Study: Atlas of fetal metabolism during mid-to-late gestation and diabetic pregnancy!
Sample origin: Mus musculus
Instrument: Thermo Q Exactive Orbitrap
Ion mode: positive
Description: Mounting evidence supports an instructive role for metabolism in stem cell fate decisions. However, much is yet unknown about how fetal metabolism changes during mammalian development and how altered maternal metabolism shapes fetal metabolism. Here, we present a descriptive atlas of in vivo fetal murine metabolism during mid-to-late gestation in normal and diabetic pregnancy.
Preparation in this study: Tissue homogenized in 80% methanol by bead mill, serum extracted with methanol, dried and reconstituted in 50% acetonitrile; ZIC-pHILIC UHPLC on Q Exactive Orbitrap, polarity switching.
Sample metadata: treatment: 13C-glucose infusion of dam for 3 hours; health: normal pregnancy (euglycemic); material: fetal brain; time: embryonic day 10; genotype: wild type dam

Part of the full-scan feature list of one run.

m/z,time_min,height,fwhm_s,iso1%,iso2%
252.9767,10.49,5.1e4,17,-,-
133.0277,10.49,2.9e4,13,-,-
249.0713,10.49,2.8e4,17,-,-
248.0214,10.49,2.8e4,13,-,-
212.1086,10.49,2.2e4,196,-,-
240.9054,10.49,1.5e4,17,-,-
290.0720,10.49,1.3e4,17,-,-
300.9737,10.49,1.1e4,24,-,-
318.8919,10.49,1.1e4,24,-,-
340.0274,10.49,8.8e3,37,-,-
271.0531,10.49,6.5e3,13,-,-
144.9343,10.49,5.9e3,13,-,-
186.1852,10.49,4.2e3,24,-,-
142.9385,10.55,1.4e5,27,-,-
212.0142,10.55,8.9e4,52,8,-
257.9319,10.55,4.7e4,17,-,-
262.8875,10.55,4.2e4,21,-,-
244.0232,10.55,3.9e4,24,-,-
260.0009,10.55,3.5e4,24,-,-
183.9651,10.55,3.0e4,21,-,-
158.9124,10.55,2.6e4,21,-,-
202.9972,10.55,1.9e4,24,-,-
218.9747,10.55,1.7e4,24,-,-
354.0252,10.55,1.7e4,31,-,-
292.9414,10.55,1.0e4,13,-,-
235.9501,10.55,1.0e4,13,-,-
278.8613,10.55,1.0e4,13,-,-
316.9508,10.55,9.8e3,27,-,-
240.9148,10.55,9.5e3,24,-,-
221.0078,10.55,7.7e3,17,-,-
338.9233,10.55,7.6e3,13,-,-
379.8959,10.55,6.8e3,13,-,-
250.0379,10.55,6.5e3,13,-,-
249.1959,10.55,6.1e3,72,-,-
269.9761,10.55,5.8e3,17,-,-
246.0205,10.55,5.5e3,13,-,-
204.0864,10.55,5.2e3,21,-,-
164.9204,10.60,3.4e4,31,-,-
224.9786,10.60,2.7e4,28,-,-
192.0502,10.60,2.0e4,17,-,-
152.0916,10.60,1.3e4,38,-,-
314.1703,10.60,1.3e4,41,-,-
223.9446,10.60,1.1e4,31,-,-
210.0610,10.60,9.4e3,34,-,-
262.1432,10.60,8.7e3,320,-,-
180.8944,10.60,8.0e3,24,-,-
150.0760,10.60,6.1e3,41,-,-
178.9861,10.60,5.9e3,28,-,-
297.9064,10.60,5.5e3,21,-,-
167.0338,10.60,4.6e3,17,-,-
502.0015,10.66,1.0e5,24,31,26
484.9747,10.66,2.8e4,28,28,21
506.9588,10.66,2.8e4,24,33,20
547.9708,10.66,2.4e4,24,36,23
444.0307,10.66,2.3e4,28,22,-
310.0080,10.66,1.7e4,17,-,-
505.0113,10.66,1.5e4,28,-,-
523.9706,10.66,1.5e4,31,38,-
240.9565,10.66,1.4e4,28,-,-
262.8968,10.66,1.2e4,31,-,-
254.1608,10.66,1.2e4,38,-,-
212.0682,10.66,1.0e4,70,-,-
507.0181,10.66,9.4e3,24,-,-
506.0147,10.66,8.7e3,21,-,-
239.9222,10.66,7.5e3,24,-,-
506.9428,10.66,7.4e3,21,-,-
563.9481,10.66,6.0e3,14,-,-
215.0158,10.72,2.1e4,21,-,-
200.1280,10.72,8.6e3,410,-,-
171.0533,10.72,7.6e3,172,-,-
528.9404,10.72,7.2e3,21,-,-
169.0858,10.72,5.4e3,87,-,-
112.0759,10.72,5.4e3,24,-,-
193.0018,10.72,5.0e3,25,-,-
212.1742,10.78,4.9e4,34,-,-
264.0710,10.78,1.9e4,21,-,-
164.1281,10.78,1.5e4,31,-,-
175.1440,10.78,1.0e4,21,-,-
369.2489,10.89,4.3e4,28,20,-
212.1391,10.89,1.3e4,34,-,-
298.1867,10.89,6.6e3,18,-,-
183.9745,10.89,5.8e3,70,-,-
204.0073,10.89,5.7e3,64,-,-
81.0453,10.89,5.6e3,18,-,-
138.0661,10.89,4.7e3,18,-,-
118.0821,10.89,4.6e3,77,-,-
142.9480,10.95,8.7e4,81,-,-
133.0556,10.95,3.7e4,28,-,-
185.1283,10.95,1.1e4,24,-,-
116.0371,10.95,8.3e3,25,-,-
262.9064,10.95,7.7e3,64,-,-
180.9038,10.95,6.8e3,78,-,-
186.9117,10.95,5.8e3,60,-,-
150.0265,10.95,5.5e3,69,-,-
300.9830,10.95,4.1e3,28,-,-
155.0789,11.01,8.3e4,25,7,-
133.1149,11.01,4.5e4,11,-,-
133.0812,11.01,4.1e4,28,-,-
357.2487,11.01,3.7e4,25,17,-
483.9910,11.01,3.2e4,28,23,-
133.1024,11.01,2.9e4,25,-,-
133.1013,11.01,1.7e4,25,-,-
133.1039,11.01,9.9e3,28,-,-
505.9579,11.01,8.0e3,25,-,-
300.8910,11.01,6.5e3,35,-,-
133.0862,11.01,6.3e3,28,-,-
158.1650,11.01,6.0e3,77,-,-
342.1692,11.01,4.9e3,42,-,-
400.1461,11.01,4.7e3,39,-,-
306.0925,11.07,1.5e5,18,10,-
328.0744,11.07,6.3e4,18,-,-
344.1842,11.07,3.3e4,25,-,-
134.0943,11.07,3.0e4,25,-,-
177.0609,11.07,2.6e4,25,-,-
163.1076,11.07,1.5e4,35,-,-
174.1600,11.07,1.5e4,28,-,-
195.0590,11.07,1.4e4,25,-,-
70.0659,11.07,1.4e4,21,-,-
263.0867,11.07,1.3e4,14,-,-
177.0865,11.07,1.2e4,25,-,-
136.1071,11.07,1.1e4,25,-,-
196.0930,11.07,1.0e4,25,-,-
253.0966,11.07,9.5e3,25,-,-
354.0351,11.07,8.9e3,77,-,-
252.0627,11.07,8.5e3,14,-,-
179.1283,11.07,8.0e3,14,-,-
275.0371,11.07,7.6e3,14,-,-
217.0531,11.07,7.5e3,18,-,-
242.9067,11.07,6.4e3,67,-,-
235.0513,11.07,6.4e3,18,-,-
505.9735,11.07,5.4e3,21,-,-
135.0804,11.07,5.1e3,42,-,-
206.0551,11.07,5.1e3,32,-,-
78.9563,11.07,4.7e3,70,-,-
133.0801,11.13,5.4e4,14,-,-
133.1131,11.13,3.8e4,18,-,-
220.9248,11.13,2.6e4,78,-,-
133.0921,11.13,2.5e4,25,-,-
239.9320,11.13,9.8e3,78,-,-
89.1078,11.13,7.0e3,94,-,-
288.2527,11.13,4.1e3,21,-,-
212.1773,11.18,6.2e4,63,-,-
306.0748,11.18,2.0e4,18,-,-
424.1012,11.18,1.4e4,14,-,-
217.9498,11.25,2.4e4,84,-,-
466.1119,11.25,8.9e3,14,-,-
243.1575,11.25,8.3e3,28,-,-
118.0733,11.25,7.1e3,21,-,-
250.0376,11.25,6.4e3,18,-,-
179.0103,11.25,5.2e3,70,-,-
122.9699,11.25,4.4e3,39,-,-
164.9299,11.30,3.7e4,78,-,-
162.9289,11.30,2.1e4,81,-,-
201.9725,11.30,1.7e4,84,-,-
223.9540,11.30,1.7e4,78,-,-
242.9989,11.30,1.6e4,78,-,-
244.0330,11.30,9.4e3,67,-,-
222.9205,11.30,8.9e3,70,-,-
104.0595,11.30,7.9e3,104,-,-
280.9833,11.30,6.8e3,77,-,-
142.1226,11.30,5.0e3,81,-,-
174.1488,11.30,4.8e3,87,-,-
139.0178,11.36,1.4e5,234,-,-
183.1100,11.36,1.6e4,21,-,-
372.2153,11.36,1.4e4,21,-,-
196.1177,11.36,1.4e4,39,-,-
161.1057,11.36,9.3e3,18,-,-
104.0434,11.36,7.4e3,25,-,-
178.9860,11.36,5.8e3,46,-,-
171.1203,11.36,5.2e3,35,-,-
207.1337,11.36,4.4e3,42,-,-
202.9215,11.42,1.8e4,70,-,-
290.0341,11.42,9.4e3,81,-,-
239.9638,11.42,8.4e3,81,-,-
162.1255,11.42,8.2e3,18,-,-
205.0041,11.42,6.5e3,78,-,-
198.0071,11.42,5.4e3,39,-,-
172.1096,11.42,4.9e3,35,-,-
138.0661,11.42,4.8e3,32,-,-
598.0668,11.48,7.1e4,18,34,27
603.0233,11.48,2.3e4,21,33,22
601.0766,11.48,1.7e4,14,-,-
104.0826,11.48,8.2e3,101,-,-
157.1698,11.48,7.1e3,60,-,-
304.9362,11.48,6.3e3,60,-,-
240.9976,11.48,5.8e3,46,-,-
126.0526,11.48,5.8e3,60,-,-
118.0907,11.48,5.3e3,64,-,-
341.0025,11.48,4.7e3,32,-,-
128.0819,11.48,4.7e3,39,-,-
116.1072,11.48,4.3e3,21,-,-
284.9874,11.48,3.8e3,39,-,-
139.1229,11.48,3.7e3,28,-,-
604.0868,11.54,1.8e4,21,-,-
405.0086,11.54,1.5e4,21,-,-
625.0058,11.54,7.6e3,14,-,-
274.1755,11.54,6.9e3,80,-,-
223.9859,11.54,4.3e3,42,-,-
277.0943,11.60,8.5e3,81,-,-
166.9748,11.60,5.7e3,67,-,-
270.1808,11.60,5.5e3,42,-,-
136.9461,11.60,4.2e3,57,-,-
202.9177,11.60,3.7e3,28,-,-
261.1205,11.66,3.1e4,84,-,-
120.9724,11.66,2.9e4,74,-,-
523.9971,11.66,1.3e4,35,-,-
179.0275,11.66,8.9e3,74,-,-
274.9307,11.66,7.3e3,28,-,-
375.9372,11.66,6.9e3,78,-,-
195.9742,11.66,6.5e3,63,-,-
143.0484,11.66,6.1e3,94,-,-
290.9050,11.66,6.1e3,25,-,-
251.9777,11.66,5.2e3,35,-,-
123.0072,11.66,5.1e3,25,-,-
432.8862,11.66,3.9e3,46,-,-
236.1124,11.66,3.8e3,39,-,-
209.0687,11.71,3.4e4,49,-,-
202.0684,11.71,1.2e4,59,-,-
136.9497,11.71,9.4e3,70,-,-
177.9935,11.71,6.9e3,63,-,-
193.0946,11.77,5.3e4,77,9,-
186.9439,11.77,2.4e4,74,-,-
203.9556,11.77,2.1e4,77,-,-
250.9938,11.77,7.3e3,77,-,-
226.9361,11.77,6.6e3,60,-,-
312.9996,11.77,6.1e3,63,-,-
184.9199,11.77,5.8e3,57,-,-
104.0997,11.77,5.5e3,24,-,-
304.9909,11.77,3.8e3,14,-,-
225.0200,11.77,3.5e3,18,-,-
325.1598,11.84,4.5e4,28,12,-
347.1415,11.84,1.0e4,24,-,-
318.9379,11.84,6.1e3,32,-,-
244.9325,11.84,5.9e3,21,-,-
370.9813,11.84,5.0e3,63,-,-
137.9802,11.84,4.9e3,46,-,-
374.9025,11.84,4.8e3,18,-,-
487.2123,11.89,1.6e4,24,-,-
396.9152,11.89,8.5e3,70,-,-
137.0709,11.95,3.4e4,31,-,-
346.9810,11.95,6.6e3,70,-,-
257.1529,12.01,8.9e4,121,9,-
147.1587,12.01,7.9e4,30,-,-
146.1650,12.01,5.7e4,527,-,-
212.0107,12.01,5.6e4,20,-,-
84.0811,12.01,4.0e4,14,-,-
204.1342,12.01,9.3e3,17,-,-
396.1467,12.01,8.1e3,20,-,-
200.2010,12.01,7.6e3,134,-,-
216.6314,12.01,7.0e3,17,-,-
75.0559,12.01,6.4e3,20,-,-
147.0919,12.06,1.2e5,13,-,-
250.0505,12.06,7.4e4,90,7,8
147.1040,12.06,4.1e4,23,-,-
147.0879,12.06,4.0e4,20,-,-
231.0689,12.06,3.4e4,37,-,-
249.0668,12.06,2.8e4,37,-,-
212.0518,12.06,2.0e4,20,-,-
267.0584,12.06,2.0e4,37,-,-
212.0781,12.06,1.5e4,113,-,-
377.1613,12.06,1.5e4,20,-,-
289.0406,12.06,1.3e4,30,-,-
311.0349,12.06,1.2e4,30,-,-
385.0278,12.06,8.6e3,37,-,-
505.2555,12.06,8.3e3,13,-,-
315.0381,12.06,8.1e3,33,-,-
73.0651,12.06,7.7e3,148,-,-
274.2734,12.06,7.4e3,224,-,-
187.0963,12.06,7.0e3,268,-,-
283.0360,12.06,6.8e3,20,-,-
159.1239,12.06,6.4e3,118,-,-
188.9575,12.06,6.4e3,127,-,-
117.1388,12.06,6.3e3,115,-,-
447.3459,12.06,6.2e3,279,-,-
113.0599,12.06,5.8e3,106,-,-
212.1287,12.12,9.3e4,41,-,-
191.1024,12.12,8.8e4,23,-,-
251.1347,12.12,8.1e4,30,14,17
185.0685,12.12,7.8e4,23,-,-
315.1871,12.12,7.7e4,23,17,13
209.0745,12.12,7.4e4,37,11,16
267.1124,12.12,6.8e4,30,14,-
213.0940,12.12,4.5e4,23,-,-
359.1634,12.12,4.4e4,20,-,-
129.1022,12.12,4.0e4,23,-,-
337.1692,12.12,3.7e4,23,-,-
266.0782,12.12,3.5e4,37,-,-
331.1644,12.12,3.5e4,23,-,-
289.0529,12.12,3.1e4,30,-,-
413.1638,12.12,2.9e4,20,-,-
267.0709,12.12,2.8e4,23,-,-
207.0506,12.12,2.5e4,30,-,-
363.0457,12.12,2.4e4,37,-,-
353.1464,12.12,2.3e4,23,-,-
212.1147,12.12,2.1e4,53,-,-
340.1891,12.12,2.0e4,20,-,-
207.0917,12.12,1.7e4,30,-,-
255.0972,12.12,1.7e4,30,-,-
477.2696,12.12,1.6e4,13,-,-
173.1092,12.12,1.6e4,30,-,-
402.1638,12.12,1.5e4,23,-,-
243.1370,12.12,1.4e4,43,-,-
447.0323,12.12,1.4e4,30,-,-
461.2924,12.12,1.3e4,13,-,-
345.0482,12.12,1.3e4,24,-,-
324.0622,12.12,1.3e4,23,-,-
347.0736,12.12,1.1e4,23,-,-
382.1996,12.12,9.9e3,44,-,-
435.1584,12.12,9.8e3,17,-,-
291.0233,12.12,9.6e3,34,-,-
393.1386,12.12,9.5e3,20,-,-
380.1814,12.12,9.2e3,13,-,-
481.0154,12.12,8.5e3,23,-,-
399.1563,12.12,8.5e3,13,-,-
229.0738,12.12,8.2e3,23,-,-
202.1438,12.12,7.3e3,91,-,-
285.1400,12.12,7.1e3,20,-,-
216.1229,12.12,6.7e3,166,-,-
342.1693,12.12,6.4e3,55,-,-
449.0215,12.12,6.1e3,20,-,-
249.1958,12.12,5.8e3,72,-,-
300.2009,12.12,5.6e3,52,-,-
91.0540,12.12,4.6e3,23,-,-
148.1097,12.17,1.3e5,27,-,-
147.0664,12.17,1.2e5,23,8,-
147.1070,12.17,1.2e5,27,-,-
315.1996,12.17,9.0e4,17,11,-
212.1755,12.17,8.3e4,20,7,-
210.1084,12.17,6.8e4,27,-,-
84.0814,12.17,6.8e4,20,-,-
226.0858,12.17,5.7e4,27,-,-
337.1815,12.17,5.7e4,17,-,-
147.1371,12.17,4.0e4,27,-,-
174.1236,12.17,3.6e4,20,-,-
147.1223,12.17,3.2e4,20,-,-
225.0520,12.17,2.6e4,34,-,-
317.2177,12.17,2.4e4,23,-,-
212.1114,12.17,2.1e4,71,-,-
369.0553,12.17,1.9e4,30,-,-
399.1436,12.17,1.8e4,111,-,-
212.0717,12.17,1.6e4,24,-,-
225.0898,12.17,1.4e4,23,-,-
469.0145,12.17,1.3e4,33,-,-
285.0687,12.17,1.3e4,30,-,-
244.0965,12.17,1.2e4,17,-,-
483.2741,12.17,1.2e4,13,-,-
435.1453,12.17,1.0e4,20,-,-
228.1185,12.17,9.9e3,17,-,-
82.0143,12.17,9.6e3,102,-,-
307.0507,12.17,9.3e3,27,-,-
250.1009,12.17,9.0e3,27,-,-
351.0449,12.17,8.6e3,20,-,-
169.1530,12.17,8.1e3,17,-,-
154.0862,12.17,8.0e3,130,-,-
253.1796,12.17,7.8e3,275,-,-
316.1612,12.17,7.4e3,33,-,-
247.0430,12.17,7.4e3,23,-,-
201.1234,12.17,6.9e3,204,-,-
279.0931,12.17,6.7e3,24,-,-
169.0367,12.17,6.6e3,17,-,-
416.0269,12.17,6.0e3,23,-,-
184.1332,12.17,6.0e3,128,-,-
112.0508,12.17,5.9e3,86,-,-
185.1171,12.17,5.8e3,115,-,-
212.0597,12.23,9.1e4,17,-,-
212.1259,12.23,5.5e4,27,-,-
147.1342,12.23,4.9e4,20,-,-
423.1820,12.23,1.3e4,23,-,-
380.1697,12.23,1.0e4,40,-,-
112.0759,12.23,9.5e3,30,-,-
130.0694,12.23,8.5e3,17,-,-
284.0763,12.23,8.1e3,23,-,-
169.0696,12.23,7.7e3,17,-,-
173.1364,12.23,6.3e3,83,-,-
212.1779,12.29,7.7e4,57,8,-
212.0142,12.29,7.1e4,23,8,-
212.1322,12.29,3.5e4,20,-,-
115.0756,12.29,6.6e3,96,-,-
189.1231,12.29,6.5e3,20,-,-
147.0959,12.34,3.6e4,30,-,-
190.1438,12.34,6.4e3,92,-,-
344.0580,12.39,1.1e5,17,16,-
468.1817,12.39,2.3e4,17,-,-
366.0399,12.39,1.9e4,17,-,-
360.0319,12.39,1.1e4,13,-,-
158.9218,12.39,6.6e3,220,-,-
164.1282,12.39,5.7e3,67,-,-
161.0920,12.39,5.3e3,226,-,-
153.0506,12.39,5.1e3,86,-,-
175.0554,12.45,2.3e4,13,-,-
196.1177,12.45,6.6e3,96,-,-
161.0959,12.45,4.9e3,51,-,-
173.1168,12.50,6.9e3,258,-,-
220.1326,12.50,6.6e3,310,-,-
384.2201,12.50,5.9e3,23,-,-
139.0178,12.56,1.5e5,33,-,-
175.0869,12.56,3.1e4,23,-,-
175.1060,12.56,2.6e4,30,-,-
118.0510,12.56,7.5e3,69,-,-
392.2866,12.56,7.3e3,350,-,-
